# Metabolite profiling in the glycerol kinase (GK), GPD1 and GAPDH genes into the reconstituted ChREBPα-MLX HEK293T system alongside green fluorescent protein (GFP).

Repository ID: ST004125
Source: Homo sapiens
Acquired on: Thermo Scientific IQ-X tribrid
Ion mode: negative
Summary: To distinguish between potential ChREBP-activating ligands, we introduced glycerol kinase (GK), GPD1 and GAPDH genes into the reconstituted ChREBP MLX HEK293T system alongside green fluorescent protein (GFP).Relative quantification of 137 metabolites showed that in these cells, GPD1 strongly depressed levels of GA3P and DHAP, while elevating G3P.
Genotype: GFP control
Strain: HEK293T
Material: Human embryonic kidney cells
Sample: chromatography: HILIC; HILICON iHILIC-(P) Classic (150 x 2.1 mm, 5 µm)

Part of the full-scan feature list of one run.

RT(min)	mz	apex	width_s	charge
7.24	236.060	1.6e4	9	-
7.24	361.092	1.5e4	9	-
7.24	416.141	1.5e4	6	-
7.24	331.151	1.5e4	8	-
7.24	243.098	1.5e4	17	-
7.26	324.087	1.2e5	7	1
7.26	248.023	3.3e4	9	-
7.26	192.088	3.2e4	9	-
7.26	559.273	1.8e4	6	-
7.26	219.051	1.7e4	12	-
7.26	474.109	1.5e4	6	-
7.29	117.019	2.2e5	10	-
7.29	151.013	1.5e5	7	-
7.29	73.029	1.2e5	7	-
7.29	256.076	1.2e5	7	-
7.29	303.033	7.8e4	7	-
7.29	145.051	6.0e4	12	-
7.29	93.035	2.9e4	29	-
7.29	189.040	2.9e4	20	-
7.29	203.104	2.6e4	7	-
7.29	71.516	2.3e4	7	-
7.29	302.055	2.2e4	7	-
7.29	192.034	1.8e4	13	-
7.29	178.018	1.7e4	7	-
7.29	103.004	1.7e4	15	-
7.29	174.049	1.7e4	10	-
7.29	128.038	1.5e4	6	-
7.29	96.045	1.5e4	12	-
7.29	149.045	1.4e4	21	-
7.29	239.140	1.4e4	33	-
7.29	160.949	1.3e4	25	-
7.31	98.967	2.1e5	29	-
7.31	249.055	1.7e5	7	1
7.31	265.148	1.2e5	21	1
7.31	282.065	1.2e5	7	1
7.31	250.093	1.1e5	4	-
7.31	237.124	1.1e5	7	-
7.31	275.054	1.0e5	6	-
7.31	191.020	9.6e4	10	-
7.31	266.088	9.4e4	6	-
7.31	121.029	8.5e4	31	-
7.31	165.019	8.1e4	21	-
7.31	95.980	7.9e4	29	-
7.31	116.960	7.6e4	17	-
7.31	126.905	7.4e4	27	-
7.31	137.036	7.3e4	7	-
7.31	72.009	7.2e4	7	-
7.31	75.009	7.0e4	12	-
7.31	249.109	6.7e4	7	-
7.31	175.061	6.6e4	6	-
7.31	573.127	6.6e4	6	-
7.31	93.046	6.0e4	7	-
7.31	305.045	5.3e4	12	-
7.31	248.973	5.2e4	22	-
7.31	172.958	4.6e4	17	-
7.31	134.895	4.5e4	9	-
7.31	217.048	4.4e4	6	-
7.31	277.051	4.1e4	6	-
7.31	192.018	4.1e4	6	-
7.31	136.052	4.1e4	7	-
7.31	343.091	4.0e4	7	-
7.31	110.072	3.7e4	7	-
7.31	270.812	3.3e4	27	-
7.31	344.110	3.1e4	7	-
7.31	208.934	3.1e4	6	-
7.31	71.515	3.0e4	7	-
7.31	126.056	2.9e4	12	-
7.31	169.098	2.5e4	22	-
7.31	140.072	2.4e4	22	-
7.31	124.040	2.4e4	22	-
7.31	247.039	2.3e4	6	-
7.31	215.056	2.2e4	21	-
7.31	119.976	2.1e4	7	-
7.31	188.093	1.9e4	7	-
7.31	152.010	1.9e4	6	-
7.31	103.999	1.9e4	13	-
7.31	365.051	1.9e4	6	-
7.31	94.030	1.8e4	10	-
7.31	205.072	1.8e4	10	-
7.31	390.034	1.8e4	6	-
7.31	308.187	1.7e4	7	-
7.31	216.088	1.7e4	9	-
7.31	201.040	1.6e4	18	-
7.31	309.170	1.5e4	7	-
7.31	272.150	1.5e4	22	-
7.31	218.013	1.5e4	7	-
7.31	154.947	1.4e4	12	-
7.31	334.125	1.4e4	6	-
7.31	366.049	1.4e4	7	-
7.34	245.078	9.0e4	10	-
7.34	155.059	6.3e4	7	-
7.34	185.057	5.4e4	10	-
7.34	260.023	4.7e4	9	-
7.34	307.034	4.0e4	9	-
7.34	391.147	3.2e4	7	-
7.34	111.009	3.0e4	12	-
7.34	203.056	3.0e4	7	-
7.34	291.083	2.7e4	6	-
7.34	203.067	2.6e4	7	-
7.34	77.970	2.6e4	9	-
7.34	702.073	2.3e4	6	-
7.34	323.087	2.2e4	6	-
7.34	177.040	2.1e4	15	-
7.34	241.012	1.9e4	7	-
7.34	327.181	1.9e4	10	-
7.34	88.259	1.7e4	6	-
7.34	310.125	1.7e4	6	-
7.34	686.099	1.6e4	6	-
7.34	162.077	1.4e4	7	-
7.36	200.056	1.7e5	9	1
7.36	331.555	1.7e5	9	2
7.36	926.256	1.3e5	7	1
7.36	162.023	8.6e4	9	-
7.36	152.044	6.7e4	9	-
7.36	168.018	5.9e4	9	-
7.36	174.077	4.8e4	9	-
7.36	73.791	3.7e4	9	-
7.36	117.056	3.4e4	10	-
7.36	265.019	3.1e4	7	-
7.36	245.125	2.9e4	7	-
7.36	343.995	2.8e4	10	-
7.36	171.066	2.4e4	12	-
7.36	73.792	2.0e4	9	-
7.36	442.167	1.3e4	6	-
7.39	143.035	1.4e5	25	-
7.39	283.114	1.4e5	7	-
7.39	299.087	1.3e5	6	-
7.39	87.045	5.3e4	10	-
7.39	87.822	1.7e4	10	-
7.39	543.163	1.6e4	7	-
7.39	341.150	1.6e4	7	-
7.41	649.303	1.7e5	6	-
7.41	261.132	1.5e5	6	-
7.41	392.201	1.0e5	6	-
7.41	376.101	8.5e4	9	-
7.41	131.059	7.4e4	7	-
7.41	166.039	6.9e4	7	-
7.41	518.234	6.2e4	6	-
7.41	411.165	5.7e4	9	1
7.41	97.028	5.4e4	7	-
7.41	158.057	3.5e4	9	-
7.41	921.219	3.0e4	9	-
7.41	168.036	2.3e4	7	-
7.44	644.267	1.7e5	6	1
7.44	775.337	1.2e5	6	-
7.44	627.254	8.6e4	6	-
7.44	409.105	7.0e4	6	-
7.44	345.143	5.2e4	9	-
7.44	239.082	5.1e4	6	-
7.44	261.064	4.2e4	6	-
7.44	277.038	3.6e4	6	-
7.46	428.109	1.4e5	6	-
7.46	603.158	1.0e5	7	-
7.46	217.119	9.4e4	9	-
7.46	324.093	3.6e4	7	-
7.46	442.124	3.4e4	6	-
7.46	381.110	1.7e4	6	-
7.46	258.038	1.4e4	6	-
7.48	820.281	1.5e5	6	-
7.48	226.048	1.3e5	9	-
7.48	368.088	1.1e5	7	-
7.48	125.001	1.0e5	9	-
7.48	152.996	8.8e4	7	-
7.48	145.051	8.3e4	9	-
7.48	316.116	7.2e4	9	-
7.48	384.154	6.8e4	6	-
7.48	694.248	6.4e4	6	-
7.48	230.019	2.7e4	7	-
7.48	181.027	2.6e4	6	-
7.48	212.075	2.3e4	41	-
7.48	167.011	2.3e4	4	-
7.48	213.017	2.2e4	9	-
7.48	133.014	1.9e4	7	-
7.48	143.071	1.6e4	16	-
7.51	115.004	2.1e5	7	-
7.51	135.541	1.9e5	7	-
7.51	98.025	1.2e5	19	-
7.51	328.058	1.2e5	13	-
7.51	179.046	1.1e5	9	-
7.51	153.067	9.1e4	7	-
7.51	257.078	8.1e4	7	-
7.51	431.091	7.7e4	6	-
7.51	114.902	7.3e4	29	-
7.51	85.004	5.8e4	17	-
7.51	88.004	5.5e4	16	-
7.51	126.031	5.4e4	34	-
7.51	104.035	5.3e4	7	-
7.51	188.962	4.0e4	6	-
7.51	283.264	3.8e4	7	-
7.51	210.088	3.2e4	7	-
7.51	76.770	2.7e4	9	-
7.51	123.045	2.7e4	29	-
7.51	131.091	2.4e4	29	-
7.51	148.040	2.2e4	19	-
7.51	100.077	2.2e4	7	-
7.51	157.014	2.0e4	6	-
7.51	135.056	1.8e4	6	-
7.51	274.104	1.8e4	6	-
7.51	100.004	1.6e4	7	-
7.51	228.099	1.6e4	7	-
